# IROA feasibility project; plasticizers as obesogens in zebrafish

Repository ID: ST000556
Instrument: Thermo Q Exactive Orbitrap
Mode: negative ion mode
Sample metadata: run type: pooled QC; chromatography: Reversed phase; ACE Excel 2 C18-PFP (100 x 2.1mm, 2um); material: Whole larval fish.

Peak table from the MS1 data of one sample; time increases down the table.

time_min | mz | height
0.64 | 792.857 | 4.5e5
0.64 | 808.838 | 3.8e5
0.64 | 860.846 | 2.9e5
0.64 | 382.920 | 2.8e5
0.64 | 450.907 | 2.7e5
0.64 | 518.896 | 2.3e5
0.64 | 586.880 | 2.2e5
0.64 | 928.841 | 1.7e5
0.64 | 654.867 | 1.6e5
0.64 | 698.868 | 1.5e5
0.64 | 732.867 | 1.3e5
0.64 | 448.892 | 1.3e5
0.64 | 262.919 | 1.1e5
0.64 | 602.853 | 1.1e5
0.64 | 330.905 | 1.0e5
0.64 | 882.774 | 1.0e5
0.64 | 610.826 | 9.1e4
0.64 | 690.884 | 9.0e4
0.64 | 474.850 | 9.0e4
0.64 | 814.790 | 8.6e4
0.64 | 98.955 | 8.5e4
0.64 | 466.881 | 8.1e4
0.64 | 338.879 | 7.9e4
0.64 | 416.883 | 7.2e4
0.64 | 706.854 | 7.2e4
0.64 | 178.957 | 7.1e4
0.64 | 763.841 | 6.9e4
0.64 | 534.869 | 6.7e4
0.64 | 655.878 | 6.4e4
0.64 | 874.810 | 6.4e4
0.64 | 398.893 | 6.0e4
0.64 | 892.801 | 6.0e4
0.64 | 950.765 | 5.8e4
0.64 | 970.817 | 5.4e4
0.64 | 462.879 | 5.2e4
0.64 | 835.339 | 5.2e4
0.64 | 140.980 | 5.2e4
0.65 | 552.856 | 1.6e5
0.65 | 484.872 | 1.4e5
0.65 | 756.819 | 1.4e5
0.65 | 620.844 | 1.4e5
0.65 | 196.947 | 9.3e4
0.65 | 934.792 | 9.2e4
0.65 | 824.810 | 9.2e4
0.65 | 727.844 | 7.5e4
0.65 | 803.820 | 7.4e4
0.65 | 693.855 | 5.7e4
0.65 | 769.824 | 5.6e4
0.65 | 444.892 | 3.7e5
0.65 | 646.858 | 3.7e5
0.65 | 714.845 | 3.2e5
0.65 | 512.878 | 3.0e5
0.65 | 580.867 | 2.2e5
0.65 | 782.833 | 1.9e5
0.65 | 528.852 | 1.6e5
0.65 | 164.957 | 8.8e4
0.65 | 348.895 | 7.8e4
0.65 | 784.829 | 7.4e4
0.65 | 376.903 | 4.4e5
0.65 | 502.849 | 3.3e5
0.65 | 322.891 | 3.2e5
0.65 | 254.905 | 2.7e5
0.65 | 636.826 | 2.3e5
0.65 | 584.815 | 2.0e5
0.65 | 236.916 | 1.8e5
0.65 | 626.799 | 1.7e5
0.65 | 324.890 | 1.6e5
0.65 | 352.912 | 1.5e5
0.65 | 392.879 | 1.4e5
0.65 | 244.888 | 7.3e4
0.65 | 762.776 | 6.7e4
0.66 | 424.833 | 4.3e5
0.66 | 434.861 | 4.0e5
0.66 | 422.835 | 4.0e5
0.66 | 312.863 | 3.4e5
0.66 | 490.824 | 3.3e5
0.66 | 492.820 | 3.1e5
0.66 | 380.850 | 2.6e5
0.66 | 300.884 | 2.5e5
0.66 | 550.777 | 2.4e5
0.66 | 558.809 | 2.3e5
0.66 | 448.839 | 2.2e5
0.66 | 440.808 | 2.1e5
0.66 | 382.850 | 2.0e5
0.66 | 438.810 | 1.8e5
0.66 | 616.772 | 1.6e5
0.66 | 148.944 | 1.2e5
0.66 | 256.902 | 1.1e5
0.66 | 284.925 | 9.2e4
0.66 | 414.803 | 4.2e5
0.66 | 412.807 | 3.3e5
0.66 | 482.791 | 3.3e5
0.66 | 480.795 | 2.8e5
0.66 | 314.862 | 2.8e5
0.66 | 232.897 | 2.7e5
0.66 | 358.843 | 2.6e5
0.66 | 416.801 | 2.4e5
0.66 | 370.824 | 2.3e5
0.66 | 540.753 | 2.1e5
0.66 | 532.720 | 2.1e5
